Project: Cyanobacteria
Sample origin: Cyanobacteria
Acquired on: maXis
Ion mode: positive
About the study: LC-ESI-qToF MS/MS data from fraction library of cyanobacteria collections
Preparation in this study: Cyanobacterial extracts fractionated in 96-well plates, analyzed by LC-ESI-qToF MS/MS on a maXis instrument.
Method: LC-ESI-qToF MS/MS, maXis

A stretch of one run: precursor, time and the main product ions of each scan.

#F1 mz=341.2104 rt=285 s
strong (>30%): 341.2079
medium (5-30%): 201.0831 321.2598 226.1629 294.0909 263.1978 278.8919 140.1225 181.0476 224.9075 281.1901 317.0321 189.1245 242.2030 339.1539 292.9111 339.1869 155.0835 223.1112 133.0976 319.1797 339.2502 163.1496 259.1801 231.1348 233.1514 262.1912 263.1234 302.2117 105.0468 302.9214 331.2248 129.0937 151.0623 154.1257 315.9839

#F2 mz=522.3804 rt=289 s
strong (>30%): 522.3760 236.1481
medium (5-30%): 169.1319 334.9734 379.3334 498.5057 463.5203 133.0952 403.0208 185.1492 407.9987 141.1445 105.0732 138.0662 201.1705 366.8775 427.0511 520.3544 123.1149 192.0865 203.1429 140.0541 238.1498 372.9065 504.1211 446.8580 357.0700 237.1493 491.4925 505.3556

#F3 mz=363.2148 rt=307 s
strong (>30%): 363.2135
medium (5-30%): 361.2342 360.2323
weak (<5%): 226.9566 315.2076 121.0896 264.8987 243.1329 361.6882 99.0892 322.9097 169.1060 317.2054 328.2392 146.9031 230.1793 275.1153 301.2261 99.0753 275.0624 218.1032 134.0565 230.0857 325.2116 179.0844 186.1335 190.0725 343.2219 188.0747 263.0780 294.9411 327.2367 149.0988 158.0669 169.0206 243.2074

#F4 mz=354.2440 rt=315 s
strong (>30%): 311.1620
medium (5-30%): 270.1573 315.1288 354.2471 269.1447 312.1667 201.0410 291.1278 234.1222 320.2372 263.1464 213.0773 227.1161 149.9953 268.1388 164.0867 200.1559 311.2261 313.1145 131.0860 196.1216 209.0695 253.8979 275.2150 185.1252 197.0956 252.1095 295.1880 297.0169 339.1214 237.0059 287.1505 147.0410 200.1249 272.1068 199.1013

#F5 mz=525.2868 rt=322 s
strong (>30%): 525.2849
medium (5-30%): 435.2570 522.3675 507.2770 437.2393 523.3743 436.2475 451.2555
weak (<5%): 438.2356 522.3065 496.2563 456.7797 419.2362 487.5032 491.2899 231.0655 448.2573 405.1973 362.1776 117.0159 482.8998 167.1013 282.1559 463.2840 105.0673 401.1442 184.0713 421.2445 522.7565 491.1664 240.0554 441.4311 127.1160 284.1755 334.8613 443.3065

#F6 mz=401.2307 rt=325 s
strong (>30%): 401.2283 399.2120 219.0977 227.1030 179.0678 383.2181 220.0996 355.1570 259.1263
medium (5-30%): 180.0721 315.1611 355.1836 234.1188 353.1704 299.1611 228.1049 267.1341 206.0939 316.1555 312.1734 381.2004 274.1508 289.1422 229.1196 145.0612 233.1107 257.1513 178.0996 273.1404 382.1998 260.1342 313.1667 356.1889 195.1052 313.7977 269.1487

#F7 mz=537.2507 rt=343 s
strong (>30%): 537.2510
medium (5-30%): 435.2514 520.2386 507.2406 447.2082 508.2460 425.1128 135.0568 522.2284 317.9263 201.1201 519.2267 300.7366 350.2097 238.2609 500.5134 509.2711
weak (<5%): 242.2839 511.2527 519.9889 173.1629 350.8995 465.2603 471.1326 534.3563 121.0986 314.2744 329.1458 446.1902 372.2542 395.1608 463.0971 527.6783 460.7230 478.2383 519.3038

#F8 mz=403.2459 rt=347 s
strong (>30%): 219.0984 274.1524 403.2480 315.1574 387.2534 229.1205
medium (5-30%): 401.2324 178.0947 220.1003 385.2279 355.1635 356.1667 123.0398 386.2393 179.0701 180.0769 388.2556 323.2116 231.1381 221.1106 357.1743 230.1267 249.1129 291.1564 275.1613 271.1608 273.1440 401.2710 264.1676 207.0970 223.1026 263.1722 310.0439 384.2240 46.9973 331.1745

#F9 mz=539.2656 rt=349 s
strong (>30%): 539.2638 537.2482
medium (5-30%): 435.2124 509.2371 519.2261 537.3340 478.2380 421.1910 508.2434 169.0674 497.6893 221.0825 491.2585 451.2188 449.1924 261.0867 496.2694 282.1188 465.2282 473.2297 464.8801 494.1080 174.0991 521.3235 301.1609 425.1698 508.0753 509.9973 521.2626 333.1730 338.1139 395.1604 440.2397 438.2306 467.2649 184.9923

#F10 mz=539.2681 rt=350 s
strong (>30%): 539.2637
medium (5-30%): 537.2445 511.2711 439.2523 510.2535 452.2202 509.2527 421.2020 522.2730 451.2047 437.1887 406.3641 481.2617
weak (<5%): 436.2204 453.8145 439.2097 239.2322 435.4581 417.2002 506.8553 519.0850 510.2139 172.9427 409.2265 373.9604 440.2619 499.0040 419.2231 497.2493 522.2410 173.1233 450.2430 207.0308 467.2532 484.8165 518.3960

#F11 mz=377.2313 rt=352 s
strong (>30%): 377.2283
medium (5-30%): 375.2080 235.1306 233.1178 277.2106 159.0770 147.1179 58.0789 166.0913 189.0822 201.1422 250.1502 201.0858 276.2389 275.1880 179.1057 146.1033 313.1808 208.1434 227.1426 176.0371 223.1111 235.1074 361.4234 161.1270 177.0473 260.9453 171.8163 195.7729 303.2054 93.0674 137.0926 163.1164 182.1606 195.9094 284.2520

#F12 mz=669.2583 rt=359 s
strong (>30%): 669.2488
medium (5-30%): 569.2374 553.2053 667.3784 539.2343 551.2272 540.2419 554.2070 353.1920 112.0929 568.2291 636.2302 549.2124 335.2506 523.1913 572.5821 651.2636 99.0655 263.1138 359.1896 595.2629 125.1331 533.2089 380.2451 452.1499 488.8086 497.1209 217.1228 225.0270 243.0960 281.7278 317.2200 456.3538 493.2284 478.2437 489.2840

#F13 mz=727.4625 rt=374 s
strong (>30%): 727.4592
medium (5-30%): 241.0456 444.7775 185.0814 158.1069 447.2155 450.1624 280.1594 219.0507 479.1619 722.1384 110.9766 353.2739 678.7258 163.1138 348.9217 641.1437 642.3446 145.0658 215.0920 261.1510 384.0850 420.1892 245.0951 591.1272 647.0436 679.1199 324.1484 357.4160 603.3945 605.2440 151.0719 301.1259 523.5519 603.2918 471.1487

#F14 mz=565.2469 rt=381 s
strong (>30%): 565.2446
medium (5-30%): 550.2181 449.1931 522.2223
weak (<5%): 519.2430 538.2396 493.2725 523.7852 521.2187 504.2023 507.2024 536.2561 288.1990 551.2221 290.1078 543.0917 503.2910 547.2369 181.1174 279.0484 562.4117 292.2237 332.9081 353.1989 480.2266 536.2993 552.2192 327.1445 357.6689 401.1496 409.2949 449.7327 533.7534 548.4156 287.1086 452.1804

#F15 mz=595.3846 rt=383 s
strong (>30%): 595.3811
weak (<5%): 287.1457 243.1209 279.1348 593.4951 510.3031 419.0647 132.9852 378.1602 514.0101 169.0622 410.9998 215.0909 271.1487 362.3137 183.1427 375.1973 457.9499 232.0982 493.2148 184.1136 150.1196 153.2006 329.6801 452.0655 129.0712 341.1621 428.1108 593.4282 195.0359 258.2787 279.2287 426.1801 550.3094 583.4398 285.0584

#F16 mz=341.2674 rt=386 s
strong (>30%): 341.2660
medium (5-30%): 339.2347 165.0745 177.1241 323.6685 241.2002 236.1268 324.3257 150.8445 296.3409 339.1917 189.0860 281.1331 137.0600 196.8186 221.1651 228.2027 237.0575 185.1410 264.1962 339.3553 232.0463 301.1364 175.1087 183.9918 326.2661 264.0469

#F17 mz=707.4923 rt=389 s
strong (>30%): 707.4897
medium (5-30%): 357.1751 389.2757 331.8340 338.1068 183.1401 221.1539 238.0949 705.4728 367.2328 391.2553 468.2773 474.2091 345.1775 481.6758 638.3563 657.7872 371.1872 435.2346 376.1774 650.7717 373.1801 445.2572 398.1575 405.2261 162.1015 580.3625 573.2115 355.8307 375.1744 385.2297 552.7918 83.0566 497.1259 506.8024 313.2765

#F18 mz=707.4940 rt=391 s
strong (>30%): 707.4897
medium (5-30%): 363.7547 260.0365 183.0080 261.0164 458.2267 579.3796 325.0418 126.9723 176.9522 229.0758 575.8398 642.1229 239.0293 259.1386 399.2196 531.1858 381.1968 398.2565 486.5452 245.0363 396.2849 510.2761 341.2025 401.2451 155.0142 263.1204 352.2203 705.3134 658.2616 385.2380 704.5045 186.0985 375.2513 633.8581 704.5735

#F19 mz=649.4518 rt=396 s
strong (>30%): 649.4581
medium (5-30%): 168.0572 544.8096 494.7503 245.0896 557.2184 253.1144 421.2722 290.2165 279.1583 481.4271 340.1999 357.2100 130.0591 177.1166 215.0312 377.1355 408.2287 611.3917 198.0104 635.4081 355.2791 507.2886 235.1284 265.1618 379.2024 398.8609 253.0395 258.9467 301.2753 335.1818 590.3889 337.2437 539.2145

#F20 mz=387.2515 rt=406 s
strong (>30%): 387.2469
medium (5-30%): 385.2935 385.2352 311.2527 257.1127 250.9377 121.1048 217.1166 341.2024 371.2518 345.1743 361.0335 367.2166 247.2060 267.2133 274.1849 362.1576 384.2955 218.1384 219.0919 263.1618 284.1109 353.1802
weak (<5%): 143.0686 155.0758 183.1072 301.1776 181.9536 293.1696 302.1905 373.1560 384.4516 123.1173 163.0476 167.0853 175.0770

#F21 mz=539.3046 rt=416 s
strong (>30%): 539.2986
medium (5-30%): 507.2755 434.2440 421.2394 239.0570 435.2503 328.1711 475.3927 321.1136 417.2128 323.0425 464.2868 495.2678 508.2638 221.0410 263.0751 316.1681 522.2919 177.0051 194.1085 243.0557 342.1590 313.1917 394.2292 479.2492 66.9980 296.1939 476.2350 261.0219 376.1578 383.1890 429.7127 453.2850 525.2983 465.2192 537.3420

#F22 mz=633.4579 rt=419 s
strong (>30%): 633.4531
medium (5-30%): 311.2558 158.9845 464.3315 238.0428 254.1838 303.1506 378.2457 341.2009 107.0083 385.2650 500.2463 513.3881 631.4150 147.1279 349.1941 226.9475 245.0522 345.2405 607.3088 625.9761 560.1776 561.3842 585.2639 321.1925 387.2482 427.1796 517.2512 359.0028 362.9318 297.2434 574.1032 629.4018 207.1372 268.0868 274.1331

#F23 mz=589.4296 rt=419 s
strong (>30%): 589.4294
medium (5-30%): 377.2309 587.4278 555.2609 542.6700 395.2558 448.7459 530.7415 110.9727 282.0824 185.0873 454.2862 311.2591 239.1619 223.1116 291.1226 114.9944 289.1257 380.0207 452.9382 570.2326 453.2135 586.4731 463.2899 587.3493 312.2699 253.0902 299.0270 301.1371 133.0588 172.1221 179.0742 235.1367 258.0794 262.9721 383.1972

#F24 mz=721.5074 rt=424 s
strong (>30%): 377.2282 721.5012
medium (5-30%): 377.2726 379.2278 528.0056 184.0753 375.7092 304.1032 718.4493 291.0535 321.1628 208.0713 693.8510 262.9389 719.8370 315.1968 429.2496 225.1190 244.0801 346.7571 371.2435 387.2404 433.2961 360.2130 258.1072 275.0819 369.2816 607.0416 385.1815 644.4786 715.3637 243.0861 261.1668 543.3589 369.2361 710.6443

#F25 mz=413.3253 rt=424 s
strong (>30%): 413.3221
medium (5-30%): 311.2580 411.2490 411.3089 301.1465
weak (<5%): 410.3051 263.1230 410.2340 283.1857 330.0843 410.2706 257.7206 375.7955 110.1060 302.8067 349.1707 324.1841 173.1283 138.1315 209.1322 133.0653 160.0398 201.1647 287.1686 349.6990 159.1171 167.0673 270.9941 356.1339 396.2960 165.0207 193.0780 306.1164 366.2256 164.1066 208.9509

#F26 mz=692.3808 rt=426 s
strong (>30%): 692.3759 605.2802
medium (5-30%): 579.2957 546.2427 547.2656 606.3004 562.2467 311.2551 580.3117 493.2589 661.3715 469.2029 655.6494 607.4111 594.3068 141.0666 173.0135 377.2444 548.3173 481.1994 477.2483 163.1547 592.3176 370.2289 393.0149 573.2521 275.2312 292.1555 485.2114 381.2900 399.4608 544.2258 663.2856 165.0696 491.2293 587.2823

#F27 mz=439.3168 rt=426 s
strong (>30%): 439.3167 279.1779 293.3576 350.2097 149.0606 402.1984 436.3103 421.2799 133.0954 369.2277 437.2883 283.0757 421.3517 263.1267 265.0772 267.1747 314.2740 376.1539 409.2624 224.0845 385.9719 418.3763 192.9677 205.1679 377.6532 397.2997 354.8904 364.2596 420.2796 239.0354 310.1768 331.1235 240.1568 251.1872 418.2745
medium (5-30%): 320.8854

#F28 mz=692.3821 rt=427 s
strong (>30%): 692.3782 579.2957
medium (5-30%): 605.2809 547.2675 369.2293 546.2588 580.2984 378.2343 561.2395 377.2283 545.2568 573.2534 606.2905 474.2382 660.3420 311.2458 533.3766 548.2826 400.1816 461.8429 591.4573 402.2022 562.3983 574.2441 313.1709 387.2011 418.7431 144.0778 147.1182 522.3834 549.2784 563.2701 608.7712 380.6804 404.3131 345.3033

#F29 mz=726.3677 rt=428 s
strong (>30%): 726.3602 579.2975 377.2325
medium (5-30%): 439.3186 694.3263 311.2495 369.2996 547.2659 545.2496 548.2783 723.5278 561.2692 440.1941 573.2509 491.2501 640.3264 580.2888 302.8907 147.0772 165.9454 570.3132 218.9835 411.2745 424.7025 473.2227 505.1683 111.0860 426.2995 471.2621 605.2679 607.2913 263.1528 429.6842 474.2308 492.2377 262.1497

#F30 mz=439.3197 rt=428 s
strong (>30%): 439.3143 311.1172 241.1125 365.1152 145.1477 169.0132 251.9136 343.1615 326.1158 157.9947 227.2612 157.1053 269.2971 242.1723 254.0758 392.2225 417.2457 94.1112 121.0614 185.1279 337.1121 375.2824 423.2926 358.2376 185.0927 238.1533 257.1178 295.0444 338.9638 422.3512 141.1684 338.2094 342.8445
medium (5-30%): 135.0544 301.1405 437.3008
